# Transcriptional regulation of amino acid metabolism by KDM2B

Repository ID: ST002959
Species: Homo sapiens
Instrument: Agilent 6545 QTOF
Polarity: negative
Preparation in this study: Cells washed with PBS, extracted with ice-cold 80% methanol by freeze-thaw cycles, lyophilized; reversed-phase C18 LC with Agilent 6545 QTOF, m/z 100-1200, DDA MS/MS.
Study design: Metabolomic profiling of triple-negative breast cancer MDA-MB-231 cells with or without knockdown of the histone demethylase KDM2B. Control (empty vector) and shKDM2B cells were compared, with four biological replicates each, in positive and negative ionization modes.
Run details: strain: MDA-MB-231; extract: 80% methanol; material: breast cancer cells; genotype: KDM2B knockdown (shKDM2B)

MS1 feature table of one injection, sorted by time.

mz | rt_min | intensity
377.008 | 9.61 | 3.3e4
317.124 | 9.63 | 3.7e4
255.026 | 9.64 | 1.4e5
343.141 | 9.64 | 8.3e4
191.034 | 9.64 | 5.4e4
361.150 | 9.64 | 5.1e4
189.112 | 9.65 | 1.2e5
164.926 | 9.66 | 7.8e4
866.357 | 9.69 | 1.7e5
438.135 | 9.69 | 8.1e4
243.123 | 9.72 | 1.3e5
477.273 | 9.72 | 1.2e5
144.991 | 9.72 | 1.2e5
194.988 | 9.72 | 8.1e4
257.140 | 9.72 | 7.2e4
294.982 | 9.73 | 3.8e4
188.039 | 9.73 | 3.3e4
511.133 | 9.74 | 6.8e4
356.256 | 9.74 | 4.9e4
397.015 | 9.75 | 3.3e4
914.470 | 9.76 | 4.1e4
891.464 | 9.78 | 7.2e4
241.011 | 9.79 | 2.8e5
801.836 | 9.79 | 8.5e4
408.124 | 9.80 | 5.5e4
256.155 | 9.80 | 7.2e4
245.139 | 9.81 | 3.9e4
885.867 | 9.81 | 3.7e4
189.931 | 9.82 | 5.8e4
229.108 | 9.83 | 4.3e4
313.129 | 9.83 | 3.8e4
359.135 | 9.84 | 9.2e4
255.114 | 9.85 | 1.9e5
553.274 | 9.88 | 2.7e5
403.198 | 9.88 | 3.6e4
231.123 | 9.89 | 1.9e5
336.193 | 9.89 | 1.3e5
145.086 | 9.90 | 2.0e5
267.091 | 9.90 | 5.1e4
213.113 | 9.90 | 4.7e4
243.006 | 9.90 | 4.3e4
349.013 | 9.92 | 9.4e4
335.014 | 9.93 | 5.9e4
297.036 | 9.94 | 4.0e4
125.096 | 9.95 | 6.0e4
379.143 | 9.96 | 7.2e4
508.121 | 9.96 | 3.2e4
361.151 | 9.97 | 5.5e4
371.059 | 9.99 | 1.4e5
825.920 | 10.00 | 8.7e4
415.022 | 10.00 | 3.9e4
375.030 | 10.03 | 1.2e5
434.083 | 10.03 | 8.3e4
451.025 | 10.03 | 5.6e4
245.139 | 10.03 | 5.1e4
419.016 | 10.03 | 4.0e4
237.077 | 10.03 | 1.5e5
245.002 | 10.03 | 1.4e5
498.980 | 10.03 | 1.0e5
724.131 | 10.03 | 8.2e4
335.013 | 10.03 | 6.1e4
483.008 | 10.03 | 5.6e4
107.014 | 10.03 | 5.2e4
752.163 | 10.03 | 5.1e4
343.139 | 10.03 | 4.7e4
707.105 | 10.03 | 4.3e4
250.057 | 10.03 | 3.8e4
437.008 | 10.03 | 3.8e4
377.008 | 10.03 | 3.6e4
436.080 | 10.03 | 3.5e4
411.009 | 10.04 | 1.0e5
191.034 | 10.04 | 6.6e4
409.014 | 10.04 | 3.6e4
310.002 | 10.05 | 4.5e4
267.010 | 10.05 | 4.1e4
157.015 | 10.05 | 3.8e4
429.020 | 10.05 | 3.4e4
352.040 | 10.05 | 3.3e4
315.028 | 10.06 | 8.6e4
387.010 | 10.06 | 4.1e4
286.996 | 10.07 | 8.4e4
170.986 | 10.07 | 5.9e4
331.002 | 10.07 | 5.5e4
269.042 | 10.07 | 5.4e4
265.010 | 10.07 | 5.2e4
377.044 | 10.07 | 3.9e4
466.166 | 10.07 | 3.8e4
334.997 | 10.08 | 6.6e4
379.004 | 10.09 | 4.0e4
164.926 | 10.12 | 7.7e4
295.021 | 10.12 | 4.1e4
203.128 | 10.13 | 7.7e4
345.018 | 10.13 | 3.4e4
259.119 | 10.14 | 6.0e4
490.088 | 10.16 | 2.6e5
255.026 | 10.16 | 1.6e5
909.229 | 10.16 | 5.7e4
324.017 | 10.16 | 3.4e4
476.093 | 10.17 | 2.6e5
279.007 | 10.17 | 2.1e5
508.032 | 10.17 | 9.9e4
376.134 | 10.17 | 5.8e4
522.101 | 10.17 | 5.1e4
538.064 | 10.17 | 4.1e4
257.046 | 10.17 | 9.2e4
901.438 | 10.17 | 8.6e4
390.239 | 10.19 | 3.6e4
229.144 | 10.20 | 3.2e4
448.155 | 10.21 | 8.8e4
479.167 | 10.21 | 5.6e4
461.167 | 10.21 | 4.9e4
297.036 | 10.21 | 3.9e4
379.004 | 10.21 | 3.6e4
243.123 | 10.23 | 1.8e5
363.029 | 10.24 | 6.5e4
452.150 | 10.24 | 5.1e4
257.140 | 10.25 | 1.8e5
331.022 | 10.26 | 5.8e4
331.003 | 10.27 | 6.2e4
273.135 | 10.27 | 4.7e4
299.150 | 10.27 | 4.0e4
319.002 | 10.27 | 1.2e5
245.103 | 10.28 | 4.2e4
164.835 | 10.30 | 9.7e4
281.006 | 10.30 | 5.2e4
253.010 | 10.32 | 7.6e4
448.155 | 10.32 | 7.5e4
257.003 | 10.32 | 4.1e4
379.041 | 10.33 | 3.9e4
157.050 | 10.34 | 4.0e4
157.015 | 10.35 | 4.4e4
345.018 | 10.35 | 3.5e4
267.091 | 10.36 | 2.2e5
301.012 | 10.36 | 1.1e5
268.985 | 10.36 | 1.0e5
245.140 | 10.40 | 3.7e4
452.097 | 10.41 | 4.9e4
1172.596 | 10.41 | 4.2e4
265.010 | 10.42 | 6.2e4
285.017 | 10.42 | 6.0e4
229.108 | 10.43 | 5.8e4
245.103 | 10.46 | 1.8e5
202.038 | 10.47 | 4.4e4
199.097 | 10.47 | 3.3e4
201.113 | 10.48 | 1.0e5
222.999 | 10.48 | 9.2e4
379.003 | 10.48 | 4.4e4
281.046 | 10.49 | 4.2e4
769.424 | 10.50 | 9.3e4
331.002 | 10.50 | 6.3e4
447.011 | 10.50 | 3.7e4
459.011 | 10.50 | 3.4e4
375.166 | 10.53 | 1.8e5
297.017 | 10.54 | 3.9e4
202.019 | 10.57 | 5.0e4
324.017 | 10.58 | 3.7e4
281.006 | 10.59 | 5.4e4
273.017 | 10.61 | 3.0e5
207.004 | 10.61 | 3.9e4
287.032 | 10.61 | 1.1e5
188.932 | 10.61 | 6.5e4
258.171 | 10.62 | 9.5e4
379.004 | 10.62 | 5.0e4
136.909 | 10.64 | 6.3e4
257.140 | 10.65 | 1.2e5
377.025 | 10.66 | 3.8e4
353.024 | 10.66 | 8.2e4
229.144 | 10.67 | 1.4e5
321.018 | 10.67 | 1.1e5
511.133 | 10.67 | 5.8e4
154.992 | 10.67 | 3.9e4
377.044 | 10.68 | 4.0e4
459.048 | 10.68 | 3.3e4
192.034 | 10.69 | 4.2e4
429.020 | 10.70 | 3.4e4
333.019 | 10.73 | 1.3e5
475.183 | 10.73 | 1.1e5
365.025 | 10.73 | 9.9e4
255.070 | 10.76 | 1.7e5
281.045 | 10.76 | 4.8e4
206.988 | 10.76 | 3.4e4
102.955 | 10.77 | 1.3e5
735.867 | 10.77 | 4.6e4
459.011 | 10.79 | 4.2e4
360.239 | 10.82 | 4.6e4
238.995 | 10.83 | 1.9e5
229.054 | 10.83 | 1.7e5
377.025 | 10.84 | 4.1e4
325.013 | 10.87 | 9.2e4
267.007 | 10.87 | 5.8e4
407.036 | 10.88 | 3.4e4
300.992 | 10.89 | 1.0e5
265.995 | 10.89 | 4.2e4
385.011 | 10.90 | 7.1e4
310.997 | 10.91 | 1.4e5
723.429 | 10.91 | 1.0e5
259.155 | 10.91 | 4.9e4
434.992 | 10.91 | 4.1e4
365.024 | 10.92 | 1.1e5
353.005 | 10.92 | 9.2e4
242.985 | 10.92 | 7.4e4
292.987 | 10.92 | 7.3e4
284.997 | 10.92 | 6.3e4
423.030 | 10.92 | 3.8e4
409.014 | 10.92 | 3.8e4
207.029 | 10.92 | 3.7e4
375.166 | 10.92 | 3.3e4
339.008 | 10.93 | 1.7e5
377.044 | 10.93 | 4.2e4
215.042 | 10.93 | 3.4e4
254.031 | 10.94 | 1.2e5
490.088 | 10.95 | 1.7e5
192.048 | 10.95 | 1.4e5
508.031 | 10.95 | 1.4e5
909.229 | 10.95 | 1.3e5
376.134 | 10.95 | 1.3e5
384.994 | 10.95 | 7.2e4
538.064 | 10.95 | 5.7e4
522.101 | 10.95 | 5.6e4
356.024 | 10.95 | 4.3e4
512.069 | 10.95 | 3.9e4
171.102 | 10.95 | 3.8e4
526.166 | 10.96 | 1.6e5
320.998 | 10.96 | 9.6e4
343.004 | 10.96 | 6.8e4
395.035 | 10.96 | 6.0e4
418.996 | 10.96 | 5.4e4
202.019 | 10.96 | 5.2e4
544.008 | 10.96 | 3.9e4
406.997 | 10.96 | 3.4e4
342.007 | 10.97 | 4.4e4
224.071 | 10.97 | 3.6e4
423.125 | 10.99 | 1.1e5
246.981 | 11.00 | 1.6e5
381.019 | 11.00 | 9.8e4
228.990 | 11.00 | 6.2e4
435.028 | 11.01 | 3.9e4
214.993 | 11.02 | 3.4e4
357.102 | 11.03 | 7.1e4
259.118 | 11.03 | 4.2e4
337.029 | 11.04 | 2.2e5
288.992 | 11.04 | 9.9e4
236.041 | 11.04 | 7.2e4
317.023 | 11.04 | 7.1e4
250.994 | 11.05 | 8.7e4
377.025 | 11.05 | 4.7e4
407.035 | 11.05 | 3.5e4
255.026 | 11.06 | 1.4e5
224.995 | 11.07 | 7.5e4
281.004 | 11.07 | 5.1e4
285.017 | 11.08 | 7.0e4
395.015 | 11.08 | 5.8e4
377.044 | 11.08 | 4.4e4
461.026 | 11.08 | 3.3e4
265.108 | 11.09 | 3.2e5
245.140 | 11.09 | 2.0e5
287.140 | 11.09 | 5.4e4
197.002 | 11.09 | 4.8e4
423.124 | 11.10 | 8.2e4
243.160 | 11.10 | 6.3e4
437.025 | 11.10 | 3.4e4
303.008 | 11.11 | 1.1e5
259.155 | 11.12 | 5.9e4
200.997 | 11.12 | 4.2e4
202.019 | 11.13 | 4.7e4
459.011 | 11.13 | 4.6e4
294.982 | 11.14 | 2.9e5
229.882 | 11.14 | 3.7e4
227.128 | 11.15 | 7.3e4
298.996 | 11.15 | 5.9e4
461.193 | 11.15 | 3.4e4
461.007 | 11.16 | 4.4e4
215.042 | 11.17 | 3.3e4
273.135 | 11.18 | 9.3e4
313.012 | 11.18 | 6.4e4
271.155 | 11.18 | 4.5e4
193.030 | 11.19 | 3.6e4
236.096 | 11.20 | 1.4e5
164.835 | 11.20 | 8.4e4
317.006 | 11.20 | 6.2e4
344.979 | 11.21 | 5.7e4
435.028 | 11.21 | 4.3e4
258.171 | 11.24 | 1.0e5
207.004 | 11.24 | 5.3e4
267.077 | 11.27 | 1.7e5
345.018 | 11.27 | 5.8e4
407.036 | 11.27 | 3.7e4
303.055 | 11.28 | 1.7e5
120.044 | 11.28 | 8.9e4
377.025 | 11.28 | 4.9e4
351.009 | 11.29 | 1.9e5
300.992 | 11.29 | 1.2e5
186.998 | 11.29 | 5.1e4
333.019 | 11.30 | 1.3e5
365.024 | 11.30 | 1.1e5
459.048 | 11.31 | 4.9e4
364.188 | 11.33 | 9.2e4
298.996 | 11.33 | 6.2e4
434.992 | 11.33 | 4.4e4
318.182 | 11.33 | 4.0e4
214.993 | 11.33 | 3.7e4
489.199 | 11.34 | 3.5e4
257.140 | 11.35 | 2.6e5
222.999 | 11.35 | 1.2e5
411.047 | 11.35 | 6.0e4
369.000 | 11.36 | 1.8e5
287.140 | 11.37 | 4.4e4
713.402 | 11.38 | 9.5e4
293.004 | 11.38 | 5.2e4
346.057 | 11.38 | 3.3e4
367.003 | 11.39 | 9.8e4
389.182 | 11.39 | 6.7e4
376.986 | 11.39 | 6.1e4
187.097 | 11.39 | 5.8e4
483.029 | 11.39 | 5.1e4
259.118 | 11.39 | 4.8e4
407.174 | 11.39 | 3.6e4
441.020 | 11.40 | 4.4e4
331.002 | 11.41 | 8.4e4
229.009 | 11.41 | 6.2e4
319.038 | 11.42 | 1.5e5
311.013 | 11.42 | 7.8e4
347.034 | 11.42 | 7.1e4
207.018 | 11.42 | 3.9e4
185.118 | 11.43 | 5.0e4
375.009 | 11.43 | 4.8e4
267.006 | 11.44 | 6.6e4
215.128 | 11.44 | 4.6e4
257.002 | 11.44 | 4.6e4
173.045 | 11.45 | 7.7e4
221.129 | 11.46 | 2.3e5
324.993 | 11.46 | 9.9e4
267.135 | 11.46 | 7.9e4
374.014 | 11.46 | 4.9e4
178.123 | 11.46 | 4.8e4
182.896 | 11.46 | 4.1e4
479.018 | 11.46 | 4.0e4
320.998 | 11.47 | 1.2e5
469.014 | 11.47 | 4.4e4
288.992 | 11.48 | 8.7e4
315.182 | 11.48 | 3.8e4
223.097 | 11.49 | 2.3e5
215.042 | 11.49 | 3.6e4
244.985 | 11.51 | 7.1e4
273.135 | 11.51 | 6.2e4
259.155 | 11.51 | 4.5e4
381.168 | 11.52 | 1.1e5
411.010 | 11.52 | 6.1e4
300.063 | 11.54 | 1.2e5
336.039 | 11.54 | 1.0e5
222.999 | 11.54 | 9.0e4
271.156 | 11.54 | 4.6e4
346.068 | 11.55 | 5.4e4
338.034 | 11.55 | 3.4e4
176.997 | 11.56 | 1.2e5
281.003 | 11.56 | 1.1e5
241.145 | 11.56 | 4.8e4
309.102 | 11.56 | 3.6e4
189.035 | 11.57 | 6.2e4
483.169 | 11.57 | 4.0e4
367.065 | 11.58 | 1.1e5
417.000 | 11.58 | 9.7e4
487.005 | 11.58 | 3.7e4
479.017 | 11.58 | 3.7e4
376.987 | 11.59 | 5.2e4
229.009 | 11.59 | 4.2e4
411.047 | 11.60 | 6.0e4
259.119 | 11.60 | 5.1e4
461.007 | 11.60 | 5.1e4
489.199 | 11.60 | 4.3e4
489.039 | 11.60 | 3.8e4
441.000 | 11.60 | 3.3e4
403.021 | 11.61 | 8.5e4
187.133 | 11.61 | 5.5e4
497.009 | 11.62 | 4.1e4
347.034 | 11.64 | 6.1e4
321.057 | 11.65 | 1.0e5
411.010 | 11.65 | 6.2e4
377.025 | 11.65 | 6.1e4
160.975 | 11.66 | 4.9e4
515.035 | 11.66 | 3.5e4
268.985 | 11.68 | 8.6e4
245.140 | 11.68 | 4.2e4
388.030 | 11.68 | 3.9e4
231.160 | 11.69 | 4.1e4
242.985 | 11.69 | 4.0e4
377.025 | 11.73 | 5.7e4
343.020 | 11.74 | 1.0e5
222.999 | 11.74 | 8.4e4
427.022 | 11.74 | 5.9e4
385.187 | 11.74 | 3.6e4
173.027 | 11.75 | 9.3e4
427.041 | 11.75 | 7.0e4
501.020 | 11.76 | 5.4e4
173.045 | 11.77 | 7.5e4
182.987 | 11.77 | 4.4e4
289.166 | 11.78 | 7.3e4
161.045 | 11.78 | 6.4e4
329.004 | 11.80 | 1.7e5
215.128 | 11.81 | 1.9e5
